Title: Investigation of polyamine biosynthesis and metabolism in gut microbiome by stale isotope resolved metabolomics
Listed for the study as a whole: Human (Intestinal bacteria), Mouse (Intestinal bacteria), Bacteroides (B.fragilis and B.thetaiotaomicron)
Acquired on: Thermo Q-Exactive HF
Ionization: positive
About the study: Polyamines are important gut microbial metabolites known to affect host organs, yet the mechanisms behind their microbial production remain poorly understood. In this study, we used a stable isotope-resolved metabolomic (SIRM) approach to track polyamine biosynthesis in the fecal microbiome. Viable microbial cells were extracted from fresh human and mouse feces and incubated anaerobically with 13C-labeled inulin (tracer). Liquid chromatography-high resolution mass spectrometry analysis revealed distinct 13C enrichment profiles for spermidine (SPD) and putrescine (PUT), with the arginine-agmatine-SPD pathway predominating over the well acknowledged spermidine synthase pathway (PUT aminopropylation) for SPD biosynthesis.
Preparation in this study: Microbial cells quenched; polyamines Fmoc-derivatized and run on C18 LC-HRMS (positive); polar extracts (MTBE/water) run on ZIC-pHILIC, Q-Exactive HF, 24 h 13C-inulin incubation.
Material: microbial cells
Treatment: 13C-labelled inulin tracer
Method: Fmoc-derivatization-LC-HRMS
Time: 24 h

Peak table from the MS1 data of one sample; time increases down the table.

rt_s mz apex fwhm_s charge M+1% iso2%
1104 139.1116 1.4e6 3 - - -
1104 130.9663 1.3e6 4 - - -
1105 102.1280 1.3e6 8 - - -
1105 148.9768 6.0e5 7 - - -
1105 87.0809 8.0e5 6 - - -
1107 130.9662 1.3e6 5 - - -
1107 149.0447 6.2e5 8 - - -
1107 87.0445 5.9e5 7 1 4 -
1107 91.0394 1.8e6 2 - - -
1107 101.0964 1.5e6 7 - - -
1107 137.1323 9.8e5 63 - - -
1108 121.1012 9.3e5 8 - - -
1108 120.0236 1.4e6 13 - - -
1109 371.1006 3.2e6 202 - - -
1109 128.9508 2.3e6 82 - - -
1109 139.1115 1.5e6 5 - - -
1109 106.9922 7.9e5 17 - - -
1109 79.0548 1.9e6 4 - - -
1109 136.0214 1.7e6 6 - - -
1110 148.9768 6.6e5 3 - - -
1110 130.1542 6.1e5 5 - - -
1110 130.0079 1.3e6 9 - - -
1110 81.0704 2.5e6 7 - - -
1110 115.1119 1.1e6 30 - - -
1110 129.1274 8.7e5 11 - - -
1111 91.0394 1.8e6 6 - - -
1112 98.5124 1.8e6 5 - - -
1112 89.0601 3.2e6 17 - - -
1112 79.0548 1.8e6 3 - - -
1112 139.1116 1.4e6 3 - - -
1113 102.1280 1.3e6 11 - - -
1113 130.1543 7.0e5 6 - - -
1113 136.0214 1.6e6 3 - - -
1113 141.9584 7.9e5 2 - - -
1113 148.9768 6.0e5 3 - - -
1114 130.0080 1.3e6 1 - - -
1114 81.0704 2.2e6 2 - - -
1114 109.1014 5.3e5 10 - - -
1114 143.1429 8.4e5 16 - - -
1115 98.5124 1.6e6 5 - - -
